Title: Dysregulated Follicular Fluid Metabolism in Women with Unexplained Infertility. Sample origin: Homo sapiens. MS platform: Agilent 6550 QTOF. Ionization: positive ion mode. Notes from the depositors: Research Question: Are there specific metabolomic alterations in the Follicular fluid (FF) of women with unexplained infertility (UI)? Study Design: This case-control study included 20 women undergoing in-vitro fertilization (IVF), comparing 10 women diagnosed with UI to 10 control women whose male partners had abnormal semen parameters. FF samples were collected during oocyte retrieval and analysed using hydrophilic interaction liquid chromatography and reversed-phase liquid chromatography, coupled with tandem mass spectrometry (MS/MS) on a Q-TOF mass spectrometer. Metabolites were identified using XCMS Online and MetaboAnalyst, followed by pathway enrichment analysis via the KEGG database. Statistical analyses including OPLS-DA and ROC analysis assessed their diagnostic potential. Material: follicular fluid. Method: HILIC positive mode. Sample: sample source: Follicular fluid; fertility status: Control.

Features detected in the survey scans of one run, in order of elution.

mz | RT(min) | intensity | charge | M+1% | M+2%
319.164 | 14.37 | 1.5e3 | - | - | -
180.074 | 14.37 | 1.2e3 | - | - | -
396.175 | 14.37 | 9.6e2 | - | - | -
226.070 | 14.43 | 6.9e3 | - | - | -
421.178 | 14.43 | 4.7e3 | - | - | -
208.079 | 14.43 | 4.6e3 | - | - | -
178.066 | 14.43 | 4.3e3 | - | - | -
256.081 | 14.43 | 1.8e3 | - | - | -
261.121 | 14.43 | 1.6e3 | - | - | -
208.059 | 14.43 | 1.5e3 | - | - | -
137.066 | 14.43 | 1.2e3 | - | - | -
457.177 | 14.51 | 2.2e3 | - | - | -
403.167 | 14.51 | 1.1e3 | - | - | -
249.105 | 14.56 | 5.6e3 | - | - | -
202.069 | 14.56 | 5.3e3 | - | - | -
262.089 | 14.56 | 3.8e3 | - | - | -
258.106 | 14.56 | 2.2e3 | - | - | -
101.070 | 14.56 | 2.2e3 | - | - | -
136.039 | 14.56 | 1.8e3 | - | - | -
440.236 | 14.56 | 1.7e3 | - | - | -
535.286 | 14.56 | 1.2e3 | - | - | -
231.095 | 14.56 | 1.1e3 | - | - | -
293.044 | 14.56 | 1.1e3 | - | - | -
293.185 | 14.56 | 1.1e3 | - | - | -
171.053 | 14.56 | 1.0e3 | - | - | -
459.180 | 14.56 | 8.1e2 | - | - | -
305.144 | 14.65 | 3.0e3 | 1 | 31 | -
298.099 | 14.65 | 2.2e3 | - | - | -
398.208 | 14.65 | 1.9e3 | - | - | -
453.239 | 14.65 | 1.6e3 | - | - | -
408.197 | 14.65 | 1.6e3 | - | - | -
383.228 | 14.65 | 1.5e3 | - | - | -
432.147 | 14.65 | 9.8e2 | - | - | -
490.228 | 14.65 | 9.8e2 | - | - | -
193.130 | 14.65 | 9.1e2 | - | - | -
420.193 | 14.65 | 8.4e2 | - | - | -
367.166 | 14.71 | 1.9e3 | - | - | -
537.301 | 14.71 | 1.5e3 | - | - | -
409.243 | 14.71 | 1.3e3 | - | - | -
521.273 | 14.71 | 1.2e3 | - | - | -
600.783 | 14.71 | 1.1e3 | - | - | -
131.031 | 14.81 | 2.6e3 | - | - | -
381.957 | 14.81 | 2.5e3 | - | - | -
547.286 | 14.81 | 1.5e3 | - | - | -
248.073 | 14.81 | 1.4e3 | - | - | -
465.239 | 14.81 | 1.4e3 | - | - | -
449.241 | 14.81 | 1.1e3 | - | - | -
427.217 | 14.81 | 9.6e2 | - | - | -
466.264 | 14.86 | 2.5e3 | - | - | -
306.115 | 14.86 | 2.2e3 | - | - | -
324.124 | 14.86 | 2.1e3 | - | - | -
238.106 | 14.86 | 2.1e3 | - | - | -
363.137 | 14.86 | 1.6e3 | - | - | -
438.239 | 14.86 | 1.5e3 | - | - | -
347.141 | 14.86 | 1.4e3 | - | - | -
118.063 | 14.86 | 1.2e3 | - | - | -
422.238 | 14.86 | 1.1e3 | - | - | -
396.221 | 14.86 | 1.1e3 | - | - | -
434.209 | 14.86 | 1.0e3 | - | - | -
227.118 | 14.86 | 1.0e3 | - | - | -
301.136 | 14.86 | 9.3e2 | - | - | -
381.183 | 14.95 | 2.7e3 | - | - | -
266.084 | 14.95 | 2.4e3 | - | - | -
420.159 | 14.95 | 1.2e3 | - | - | -
347.121 | 14.95 | 1.1e3 | - | - | -
481.249 | 14.95 | 9.8e2 | - | - | -
219.045 | 15.00 | 6.0e3 | - | - | -
397.142 | 15.00 | 3.5e3 | - | - | -
450.235 | 15.00 | 2.1e3 | - | - | -
236.091 | 15.00 | 2.0e3 | - | - | -
185.064 | 15.00 | 1.7e3 | - | - | -
439.101 | 15.00 | 1.4e3 | - | - | -
412.225 | 15.00 | 1.3e3 | - | - | -
345.128 | 15.00 | 1.3e3 | - | - | -
106.049 | 15.11 | 2.7e3 | - | - | -
296.113 | 15.11 | 2.6e3 | - | - | -
544.182 | 15.11 | 1.5e3 | - | - | -
462.268 | 15.11 | 1.1e3 | - | - | -
202.225 | 15.11 | 9.7e2 | - | - | -
295.201 | 15.11 | 9.6e2 | - | - | -
262.100 | 15.16 | 4.6e3 | - | - | -
188.053 | 15.16 | 3.3e3 | - | - | -
132.064 | 15.16 | 2.0e3 | - | - | -
133.060 | 15.16 | 1.8e3 | - | - | -
290.120 | 15.16 | 1.8e3 | - | - | -
142.049 | 15.16 | 1.6e3 | - | - | -
306.046 | 15.16 | 1.2e3 | - | - | -
436.253 | 15.16 | 1.2e3 | - | - | -
551.281 | 15.16 | 1.1e3 | - | - | -
399.207 | 15.16 | 8.8e2 | - | - | -
112.046 | 15.24 | 6.2e3 | - | - | -
222.110 | 15.24 | 2.6e3 | - | - | -
318.138 | 15.24 | 2.4e3 | - | - | -
152.048 | 15.24 | 2.1e3 | - | - | -
268.100 | 15.24 | 2.0e3 | - | - | -
244.893 | 15.24 | 1.1e3 | - | - | -
323.106 | 15.30 | 4.9e3 | - | - | -
226.079 | 15.30 | 3.7e3 | - | - | -
100.081 | 15.30 | 2.6e3 | - | - | -
182.089 | 15.30 | 2.1e3 | - | - | -
180.075 | 15.30 | 1.9e3 | - | - | -
340.121 | 15.30 | 1.9e3 | - | - | -
403.080 | 15.30 | 1.7e3 | - | - | -
169.095 | 15.30 | 1.6e3 | - | - | -
447.223 | 15.30 | 1.2e3 | - | - | -
206.043 | 15.41 | 5.1e3 | - | - | -
152.069 | 15.41 | 3.3e3 | - | - | -
339.158 | 15.41 | 1.6e3 | - | - | -
234.077 | 15.41 | 1.4e3 | - | - | -
127.048 | 15.41 | 1.3e3 | - | - | -
313.140 | 15.41 | 1.2e3 | - | - | -
193.117 | 15.41 | 1.1e3 | - | - | -
127.022 | 15.41 | 9.2e2 | - | - | -
114.063 | 15.41 | 9.1e2 | - | - | -
176.090 | 15.47 | 2.7e3 | - | - | -
110.035 | 15.47 | 2.5e3 | - | - | -
179.050 | 15.47 | 2.0e3 | - | - | -
261.124 | 15.47 | 1.8e3 | - | - | -
231.092 | 15.47 | 1.7e3 | - | - | -
294.100 | 15.47 | 1.6e3 | - | - | -
281.097 | 15.47 | 1.5e3 | - | - | -
233.081 | 15.47 | 1.5e3 | - | - | -
474.233 | 15.47 | 1.4e3 | - | - | -
195.057 | 15.47 | 1.4e3 | - | - | -
173.127 | 15.47 | 1.3e3 | - | - | -
141.035 | 15.47 | 1.2e3 | - | - | -
193.052 | 15.47 | 1.2e3 | - | - | -
144.063 | 15.47 | 1.1e3 | - | - | -
194.115 | 15.55 | 8.3e3 | - | - | -
613.154 | 15.55 | 2.9e3 | - | - | -
246.078 | 15.55 | 2.4e3 | - | - | -
366.137 | 15.55 | 1.4e3 | - | - | -
132.044 | 15.55 | 1.4e3 | - | - | -
300.107 | 15.55 | 1.3e3 | - | - | -
326.116 | 15.55 | 1.1e3 | - | - | -
318.902 | 15.55 | 1.0e3 | - | - | -
171.055 | 15.55 | 1.0e3 | - | - | -
137.007 | 15.55 | 9.8e2 | - | - | -
308.088 | 15.61 | 8.2e3 | 1 | 22 | -
212.054 | 15.61 | 2.5e3 | - | - | -
261.086 | 15.61 | 1.5e3 | - | - | -
361.105 | 15.61 | 1.3e3 | - | - | -
155.116 | 15.61 | 1.3e3 | - | - | -
248.077 | 15.61 | 1.3e3 | - | - | -
174.079 | 15.61 | 1.1e3 | - | - | -
708.720 | 15.61 | 9.8e2 | - | - | -
490.790 | 15.61 | 9.7e2 | - | - | -
295.201 | 15.61 | 9.2e2 | - | - | -
468.804 | 15.61 | 9.2e2 | - | - | -
304.147 | 15.71 | 1.3e3 | - | - | -
157.137 | 15.71 | 1.3e3 | - | - | -
504.244 | 15.71 | 1.2e3 | - | - | -
686.738 | 15.71 | 1.0e3 | - | - | -
129.992 | 15.71 | 9.8e2 | - | - | -
377.184 | 15.71 | 9.0e2 | - | - | -
305.150 | 15.71 | 8.0e2 | - | - | -
205.074 | 15.77 | 3.1e3 | - | - | -
367.135 | 15.77 | 1.8e3 | - | - | -
146.080 | 15.77 | 1.4e3 | - | - | -
280.097 | 15.77 | 1.3e3 | - | - | -
417.211 | 15.77 | 1.1e3 | - | - | -
301.117 | 15.77 | 9.8e2 | - | - | -
224.074 | 15.86 | 1.3e3 | - | - | -
287.102 | 15.86 | 1.1e3 | - | - | -
556.810 | 15.86 | 1.1e3 | - | - | -
156.111 | 15.86 | 1.0e3 | - | - | -
784.712 | 15.86 | 9.1e2 | - | - | -
497.258 | 15.86 | 8.7e2 | - | - | -
311.121 | 15.92 | 4.3e3 | - | - | -
237.025 | 15.92 | 2.2e3 | - | - | -
327.160 | 15.92 | 1.6e3 | - | - | -
227.118 | 15.92 | 1.2e3 | - | - | -
171.046 | 15.92 | 1.2e3 | - | - | -
238.070 | 15.92 | 1.2e3 | - | - | -
187.076 | 15.92 | 1.1e3 | - | - | -
502.811 | 15.92 | 1.1e3 | - | - | -
378.166 | 15.92 | 1.1e3 | - | - | -
230.101 | 15.92 | 1.0e3 | - | - | -
519.293 | 15.92 | 9.0e2 | - | - | -
381.214 | 16.01 | 1.6e3 | - | - | -
425.173 | 16.01 | 1.5e3 | - | - | -
162.065 | 16.01 | 1.2e3 | - | - | -
480.277 | 16.01 | 1.0e3 | - | - | -
490.228 | 16.01 | 8.9e2 | - | - | -
189.049 | 16.07 | 4.2e3 | - | - | -
116.032 | 16.16 | 3.1e3 | - | - | -
245.111 | 16.16 | 2.7e3 | - | - | -
356.166 | 16.16 | 1.8e3 | - | - | -
229.097 | 16.16 | 1.4e3 | - | - | -
377.221 | 16.16 | 1.3e3 | - | - | -
496.268 | 16.16 | 1.1e3 | - | - | -
414.881 | 16.22 | 2.3e3 | - | - | -
478.818 | 16.22 | 1.2e3 | - | - | -
224.088 | 16.22 | 1.2e3 | - | - | -
194.063 | 16.22 | 1.2e3 | - | - | -
293.044 | 16.22 | 1.1e3 | - | - | -
434.210 | 16.22 | 1.1e3 | - | - | -
193.056 | 16.22 | 1.0e3 | - | - | -
152.046 | 16.31 | 2.1e3 | - | - | -
396.211 | 16.31 | 1.3e3 | - | - | -
184.105 | 16.31 | 1.0e3 | - | - | -
427.091 | 16.37 | 7.7e3 | - | - | -
161.060 | 16.37 | 3.8e3 | - | - | -
178.121 | 16.37 | 2.5e3 | - | - | -
358.872 | 16.37 | 1.9e3 | - | - | -
155.079 | 16.37 | 1.4e3 | - | - | -
138.026 | 16.37 | 1.2e3 | - | - | -
195.059 | 16.37 | 1.0e3 | - | - | -
120.081 | 16.37 | 9.9e2 | - | - | -
247.107 | 16.46 | 4.2e3 | - | - | -
138.126 | 16.46 | 3.6e3 | - | - | -
397.142 | 16.46 | 3.6e3 | - | - | -
590.421 | 16.46 | 3.5e3 | - | - | -
634.447 | 16.46 | 2.9e3 | - | - | -
546.395 | 16.46 | 2.9e3 | - | - | -
625.269 | 16.46 | 2.8e3 | - | - | -
678.472 | 16.46 | 2.5e3 | - | - | -
472.813 | 16.46 | 1.4e3 | - | - | -
301.136 | 16.46 | 1.3e3 | - | - | -
605.243 | 16.52 | 6.9e3 | - | - | -
302.302 | 16.52 | 6.3e3 | 1 | 28 | -
449.073 | 16.52 | 3.3e3 | - | - | -
168.976 | 16.52 | 3.2e3 | - | - | -
438.840 | 16.52 | 3.1e3 | - | - | -
623.254 | 16.52 | 2.8e3 | - | - | -
365.217 | 16.52 | 2.4e3 | - | - | -
593.244 | 16.52 | 2.2e3 | - | - | -
286.271 | 16.52 | 1.9e3 | - | - | -
502.369 | 16.52 | 1.8e3 | - | - | -
336.891 | 16.52 | 1.7e3 | - | - | -
436.187 | 16.62 | 7.9e3 | - | - | -
179.083 | 16.62 | 7.3e3 | - | - | -
404.266 | 16.62 | 5.2e3 | - | - | -
491.370 | 16.62 | 5.2e3 | - | - | -
332.328 | 16.62 | 5.0e3 | - | - | -
330.333 | 16.62 | 4.1e3 | - | - | -
358.364 | 16.62 | 4.0e3 | - | - | -
430.382 | 16.62 | 2.5e3 | - | - | -
263.078 | 16.62 | 2.3e3 | - | - | -
356.349 | 16.62 | 2.3e3 | - | - | -
121.028 | 16.67 | 6.2e3 | - | - | -
457.305 | 16.67 | 5.4e3 | - | - | -
476.323 | 16.67 | 4.9e3 | - | - | -
372.343 | 16.67 | 4.7e3 | - | - | -
417.157 | 16.67 | 3.2e3 | - | - | -
403.259 | 16.67 | 3.2e3 | - | - | -
312.359 | 16.67 | 2.9e3 | - | - | -
115.053 | 16.67 | 2.7e3 | - | - | -
258.276 | 16.67 | 2.1e3 | - | - | -
284.328 | 16.67 | 2.0e3 | - | - | -
313.270 | 16.67 | 1.7e3 | - | - | -
286.307 | 16.67 | 1.6e3 | - | - | -
145.096 | 16.67 | 1.5e3 | - | - | -
385.343 | 16.74 | 6.1e3 | - | - | -
367.332 | 16.74 | 5.5e3 | - | - | -
167.032 | 16.74 | 5.2e3 | - | - | -
411.359 | 16.74 | 5.0e3 | - | - | -
340.390 | 16.74 | 4.3e3 | - | - | -
383.326 | 16.74 | 4.2e3 | - | - | -
460.822 | 16.74 | 3.0e3 | - | - | -
482.803 | 16.74 | 2.9e3 | - | - | -
305.300 | 16.74 | 1.9e3 | - | - | -
314.338 | 16.74 | 1.9e3 | - | - | -
424.361 | 16.74 | 1.9e3 | - | - | -
468.957 | 16.74 | 1.5e3 | - | - | -
380.854 | 16.80 | 5.2e3 | - | - | -
307.186 | 16.80 | 4.6e3 | - | - | -
681.572 | 16.88 | 4.6e3 | 1 | 42 | -
509.498 | 16.88 | 3.2e3 | - | - | -
375.258 | 16.88 | 3.0e3 | - | - | -
395.194 | 16.88 | 1.9e3 | - | - | -
470.253 | 16.88 | 1.5e3 | - | - | -
624.260 | 16.88 | 1.4e3 | - | - | -
515.407 | 16.95 | 7.6e3 | - | - | -
372.239 | 16.95 | 6.3e3 | 1 | 33 | -
358.225 | 16.95 | 5.6e3 | 1 | 34 | -
665.576 | 16.95 | 5.3e3 | - | - | -
680.473 | 16.95 | 5.0e3 | - | - | -
758.562 | 16.95 | 4.3e3 | - | - | -
402.836 | 16.95 | 4.2e3 | - | - | -
281.292 | 16.95 | 3.1e3 | - | - | -
344.210 | 16.95 | 2.8e3 | - | - | -
707.484 | 16.95 | 2.3e3 | - | - | -
241.201 | 16.95 | 1.9e3 | - | - | -
245.094 | 16.95 | 1.7e3 | - | - | -
774.593 | 17.02 | 7.9e3 | 1 | 51 | -
282.276 | 17.02 | 6.8e3 | - | - | -
315.024 | 17.02 | 5.7e3 | - | - | -
772.584 | 17.02 | 4.0e3 | 1 | 56 | -
353.932 | 17.02 | 3.6e3 | - | - | -
746.561 | 17.02 | 3.1e3 | 1 | 41 | -
760.576 | 17.02 | 3.1e3 | 1 | 52 | -
265.000 | 17.02 | 2.9e3 | - | - | -
324.925 | 17.02 | 2.4e3 | - | - | -
812.609 | 17.02 | 2.4e3 | - | - | -
272.099 | 17.02 | 1.9e3 | - | - | -
355.930 | 17.02 | 1.8e3 | - | - | -
337.211 | 17.02 | 1.7e3 | - | - | -
426.213 | 17.02 | 1.7e3 | - | - | -
301.136 | 17.02 | 1.5e3 | - | - | -
296.113 | 17.02 | 1.5e3 | - | - | -
800.609 | 17.08 | 5.8e3 | 1 | 55 | -
317.062 | 17.08 | 2.5e3 | - | - | -
349.211 | 17.08 | 2.5e3 | - | - | -
424.818 | 17.08 | 2.4e3 | - | - | -
438.953 | 17.08 | 2.2e3 | - | - | -
223.974 | 17.08 | 1.9e3 | - | - | -
346.906 | 17.08 | 1.6e3 | - | - | -
287.052 | 17.16 | 8.0e3 | 1 | 18 | -
600.793 | 17.16 | 2.4e3 | - | - | -
546.482 | 17.16 | 2.4e3 | - | - | -
423.166 | 17.16 | 2.2e3 | - | - | -
800.131 | 17.16 | 2.2e3 | - | - | -
628.545 | 17.16 | 2.2e3 | - | - | -
708.692 | 17.16 | 2.1e3 | - | - | -
432.091 | 17.16 | 2.0e3 | - | - | -
289.225 | 17.16 | 1.6e3 | - | - | -
337.006 | 17.21 | 6.0e3 | - | - | -
456.963 | 17.21 | 5.9e3 | - | - | -
502.819 | 17.21 | 4.9e3 | - | - | -
272.967 | 17.21 | 3.2e3 | - | - | -
313.035 | 17.21 | 2.9e3 | - | - | -
656.575 | 17.21 | 2.7e3 | - | - | -
295.164 | 17.21 | 2.6e3 | - | - | -
381.190 | 17.21 | 2.6e3 | - | - | -
394.200 | 17.21 | 2.3e3 | - | - | -
398.834 | 17.21 | 2.2e3 | - | - | -
233.162 | 17.21 | 2.1e3 | - | - | -
228.088 | 17.21 | 2.0e3 | - | - | -
674.895 | 17.21 | 1.9e3 | - | - | -
490.265 | 17.21 | 1.8e3 | - | - | -
259.108 | 17.21 | 1.8e3 | - | - | -
327.155 | 17.21 | 1.7e3 | - | - | -
143.152 | 17.21 | 1.7e3 | - | - | -
558.911 | 17.21 | 1.7e3 | - | - | -
325.139 | 17.21 | 1.6e3 | - | - | -
596.598 | 17.21 | 1.6e3 | - | - | -
142.095 | 17.21 | 1.6e3 | - | - | -
238.107 | 17.21 | 1.5e3 | - | - | -
307.129 | 17.21 | 1.5e3 | - | - | -
224.129 | 17.29 | 6.4e3 | - | - | -
576.921 | 17.29 | 6.3e3 | - | - | -
615.573 | 17.29 | 5.2e3 | 1 | 38 | -
244.894 | 17.29 | 4.4e3 | - | - | -
622.777 | 17.29 | 3.6e3 | - | - | -
285.230 | 17.29 | 3.3e3 | - | - | -
346.175 | 17.29 | 2.8e3 | - | - | -
684.605 | 17.29 | 2.7e3 | - | - | -
307.165 | 17.29 | 2.5e3 | - | - | -
380.215 | 17.29 | 2.3e3 | - | - | -
144.079 | 17.29 | 2.0e3 | - | - | -
327.163 | 17.29 | 1.8e3 | - | - | -
322.870 | 17.29 | 1.7e3 | - | - | -
356.169 | 17.29 | 1.6e3 | - | - | -
438.237 | 17.29 | 1.6e3 | - | - | -
296.130 | 17.29 | 1.5e3 | - | - | -
275.209 | 17.29 | 1.5e3 | - | - | -
396.213 | 17.29 | 1.4e3 | - | - | -
406.152 | 17.29 | 1.4e3 | - | - | -
160.110 | 17.35 | 8.4e3 | - | - | -
419.083 | 17.35 | 7.8e3 | 1 | 28 | -
311.160 | 17.35 | 6.8e3 | 1 | 23 | -
219.180 | 17.35 | 5.5e3 | - | - | -
332.160 | 17.35 | 5.1e3 | - | - | -
404.843 | 17.35 | 4.9e3 | - | - | -
266.103 | 17.35 | 4.9e3 | - | - | -
243.182 | 17.35 | 4.0e3 | - | - | -
696.879 | 17.35 | 3.9e3 | - | - | -
126.126 | 17.35 | 3.9e3 | - | - | -
309.180 | 17.35 | 3.7e3 | - | - | -
134.095 | 17.35 | 3.7e3 | - | - | -
185.199 | 17.35 | 3.3e3 | - | - | -
203.152 | 17.35 | 3.1e3 | - | - | -
285.129 | 17.35 | 3.0e3 | - | - | -
146.094 | 17.35 | 2.4e3 | - | - | -
177.136 | 17.35 | 2.4e3 | - | - | -
243.203 | 17.35 | 2.4e3 | - | - | -
145.091 | 17.35 | 2.3e3 | - | - | -
689.561 | 17.35 | 2.2e3 | - | - | -
376.186 | 17.35 | 2.2e3 | - | - | -
398.204 | 17.35 | 2.0e3 | - | - | -
742.734 | 17.35 | 2.0e3 | - | - | -
348.191 | 17.35 | 1.9e3 | - | - | -
339.157 | 17.35 | 1.7e3 | - | - | -
367.165 | 17.35 | 1.6e3 | - | - | -
367.201 | 17.35 | 1.5e3 | - | - | -
241.144 | 17.35 | 1.3e3 | - | - | -
453.239 | 17.35 | 1.3e3 | - | - | -
474.233 | 17.35 | 1.2e3 | - | - | -
326.171 | 17.42 | 8.1e3 | - | - | -
407.192 | 17.42 | 7.7e3 | 1 | 24 | -
397.208 | 17.42 | 7.4e3 | - | - | -
281.147 | 17.42 | 5.2e3 | - | - | -
411.223 | 17.42 | 4.4e3 | - | - | -
409.207 | 17.42 | 4.4e3 | - | - | -
476.249 | 17.42 | 4.3e3 | - | - | -
433.207 | 17.42 | 4.2e3 | - | - | -
340.188 | 17.42 | 4.1e3 | - | - | -
468.245 | 17.42 | 4.0e3 | 1 | 32 | -
284.886 | 17.42 | 4.0e3 | - | - | -
